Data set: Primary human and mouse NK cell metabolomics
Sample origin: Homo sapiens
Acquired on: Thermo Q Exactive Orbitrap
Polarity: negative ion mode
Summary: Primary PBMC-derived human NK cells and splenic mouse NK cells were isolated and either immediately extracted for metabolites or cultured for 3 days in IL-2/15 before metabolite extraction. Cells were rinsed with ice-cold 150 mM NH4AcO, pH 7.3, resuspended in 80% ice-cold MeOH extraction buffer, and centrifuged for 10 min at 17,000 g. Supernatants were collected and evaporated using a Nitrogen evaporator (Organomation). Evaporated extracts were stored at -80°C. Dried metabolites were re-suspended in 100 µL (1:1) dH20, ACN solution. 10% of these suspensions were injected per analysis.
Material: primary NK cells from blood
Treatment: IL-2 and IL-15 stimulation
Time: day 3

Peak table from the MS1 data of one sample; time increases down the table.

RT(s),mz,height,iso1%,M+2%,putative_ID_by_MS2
422,411.162,4.4e5,-,-,
422,139.005,3.3e5,-,-,
422,436.156,3.2e5,-,-,
422,192.987,2.4e5,-,-,
425,179.054,9.3e6,6,1,
425,171.005,8.8e6,3,-,
425,113.023,6.6e6,5,-,
425,307.113,5.7e6,12,2,
425,89.023,4.7e6,3,-,
425,242.078,3.4e6,6,-,
425,161.044,3.4e6,6,-,
425,101.023,3.0e6,4,-,
425,217.081,2.4e6,9,-,
425,256.094,2.2e6,8,-,
425,85.028,2.1e6,3,-,
425,197.020,1.7e6,5,-,
425,318.094,1.6e6,11,-,
425,119.033,1.5e6,-,-,
425,143.033,1.5e6,6,-,
425,328.115,1.4e6,10,3,
425,87.007,1.2e6,-,-,
425,268.102,1.1e6,-,-,
425,288.118,1.1e6,11,-,
425,95.012,5.5e5,-,-,
425,316.114,4.8e5,-,-,
425,282.064,4.1e5,-,-,
425,226.047,3.5e5,-,-,
425,299.028,3.0e5,-,-,
425,149.044,3.0e5,-,-,
425,83.012,2.9e5,-,-,
425,152.994,2.9e5,-,-,
425,125.022,2.7e5,-,-,
428,88.039,6.1e7,3,-,
428,381.108,2.5e6,-,-,
428,124.000,1.7e6,-,-,
428,304.069,1.6e6,-,-,
428,124.011,1.6e6,-,-,
428,131.033,1.0e6,-,-,
428,123.999,7.1e5,-,-,
431,124.006,3.2e8,2,5,
431,432.127,4.1e6,15,4,
431,79.955,2.3e6,-,-,
431,125.005,1.8e6,-,-,
431,94.979,1.4e6,-,-,
431,106.979,5.5e5,-,-,
431,495.161,5.1e5,25,-,
431,492.117,3.6e5,-,-,
434,249.020,2.4e6,-,-,
434,124.010,1.9e6,-,-,
434,124.009,1.7e6,-,-,
434,125.003,8.2e5,-,-,
434,499.048,6.2e5,-,-,
434,521.030,3.0e5,-,-,
434,374.034,2.9e5,-,-,
434,402.162,2.6e5,-,-,
434,555.151,2.5e5,-,-,
434,251.016,2.4e5,-,-,
437,325.123,2.9e6,12,-,
437,271.002,2.5e6,4,10,
437,286.103,7.2e5,14,-,
437,175.023,6.0e5,-,-,
437,242.113,4.6e5,-,-,
437,71.012,4.6e5,-,-,
437,145.052,4.4e5,-,-,
437,281.025,3.9e5,-,-,
437,383.098,3.6e5,-,-,
440,292.057,2.2e6,-,-,
440,145.066,1.3e6,-,-,
440,145.065,9.3e5,-,-,
440,458.123,5.7e5,-,-,
440,145.068,5.4e5,-,-,
440,335.093,4.1e5,-,-,
440,460.107,3.7e5,-,-,
440,145.050,2.9e5,-,-,
443,145.060,1.9e8,0,1,
443,127.050,2.7e7,5,-,
443,128.034,1.5e7,5,1,
443,146.063,1.1e7,1,-,
443,125.034,2.4e6,6,-,
443,167.042,1.6e6,5,-,
443,109.039,1.3e6,-,-,
443,101.070,1.2e6,5,-,
443,150.077,6.7e5,-,-,
443,107.023,5.7e5,-,-,
443,98.023,5.2e5,-,-,
443,459.167,3.9e5,34,-,
443,471.067,3.3e5,-,-,
443,97.039,3.1e5,-,-,
443,493.050,2.4e5,-,-,
446,313.111,5.0e6,11,-,
446,165.017,6.7e5,8,-,
446,481.161,6.4e5,19,-,
446,121.028,5.7e5,10,-,
446,356.147,5.2e5,14,-,
446,291.129,4.2e5,-,-,
446,82.028,2.8e5,-,-,
446,466.121,2.6e5,-,-,
450,286.059,4.2e6,7,4,C8H16NO8S-
450,131.044,2.1e6,5,-,
450,514.104,1.3e6,17,3,
450,487.175,8.8e5,18,-,
450,113.034,5.6e5,-,-,
450,682.154,3.2e5,-,-,
450,486.191,3.1e5,-,-,
450,114.018,2.8e5,-,-,
453,346.054,2.7e7,11,2,
453,693.115,8.9e5,22,-,
453,341.107,5.0e5,12,-,
453,376.099,4.4e5,14,10,
453,715.097,3.9e5,23,-,
453,424.031,3.5e5,-,-,
453,416.176,3.2e5,18,-,
453,299.096,2.6e5,-,-,
456,540.051,1.1e6,17,4,
456,662.098,1.0e6,25,-,
456,368.035,6.0e5,-,-,
463,231.058,3.2e5,-,-,
466,225.098,1.2e6,9,-,
466,74.023,6.3e5,-,-,
466,217.081,4.8e5,7,-,
466,236.029,2.6e5,-,-,
469,102.054,1.2e7,0,-,
469,306.075,8.0e6,10,4,
469,274.103,1.9e6,11,-,
469,188.055,1.4e6,-,-,
469,286.103,8.3e5,11,-,
469,328.056,4.5e5,-,-,
469,166.016,4.3e5,-,-,
469,365.135,2.8e5,12,-,
469,272.087,2.8e5,-,-,
469,242.113,2.6e5,-,-,
469,451.084,2.4e5,-,-,
472,214.047,1.5e7,5,1,
472,383.081,1.1e6,12,-,
472,405.063,3.5e5,-,-,
472,555.177,2.8e5,-,-,
475,337.061,1.2e6,13,-,
475,487.175,5.3e5,20,-,
475,488.159,4.2e5,24,-,
475,152.000,3.4e5,-,-,
475,359.043,3.2e5,12,-,
475,78.957,3.0e5,-,-,
475,337.049,3.0e5,18,-,
478,146.044,2.2e8,6,1,
478,128.034,5.3e7,5,1,
478,102.054,3.4e7,0,-,
478,315.079,6.4e6,11,2,
478,168.026,1.8e6,5,-,
478,103.058,1.5e6,8,-,
478,265.081,1.3e6,13,-,C12H14N2O5 [M-H]-
478,304.113,1.0e6,10,-,
478,147.041,7.7e5,-,-,
478,331.044,3.3e5,-,-,
478,357.131,3.1e5,-,-,
481,132.028,1.0e7,-,-,
481,247.092,1.0e6,10,-,
481,329.110,5.6e5,-,-,
481,267.071,2.4e5,-,-,
485,96.968,4.7e6,-,-,
485,301.063,1.2e6,-,-,
488,182.057,4.1e6,5,-,
488,78.957,1.2e6,-,-,
488,244.057,1.1e6,6,-,
488,122.983,4.7e5,-,-,
488,134.045,4.6e5,-,-,
488,168.041,2.7e5,-,-,
488,152.010,2.4e5,-,-,
491,132.028,5.4e7,5,1,
491,88.039,5.5e6,3,-,
491,115.002,2.8e6,4,-,
491,287.048,2.8e6,8,-,
491,174.039,2.8e6,6,-,
491,114.018,1.2e6,4,-,
491,154.010,7.9e5,4,-,
498,94.979,1.5e6,-,-,
498,473.159,1.3e6,18,-,
498,87.007,3.4e5,-,-,
501,308.097,3.4e6,11,2,
501,191.018,1.1e6,6,-,
501,218.065,3.4e5,-,-,
501,209.029,3.0e5,-,-,
501,290.087,3.0e5,-,-,
504,171.005,3.2e6,-,-,
504,512.135,1.6e6,17,5,
504,515.170,7.4e5,21,-,
504,532.149,5.6e5,21,-,
504,558.061,3.6e5,17,-,
507,340.123,3.5e7,13,3,
507,250.092,6.7e6,9,1,
507,681.253,4.4e6,28,7,
507,376.099,3.9e6,12,32,
507,142.049,3.6e6,6,-,
507,149.044,2.6e6,4,-,
507,112.039,2.6e6,5,-,
507,220.081,2.0e6,8,-,
507,403.118,1.4e6,15,-,
507,232.081,9.7e5,10,-,
507,703.236,8.7e5,28,8,
507,322.113,7.5e5,14,-,
507,274.103,7.2e5,10,-,
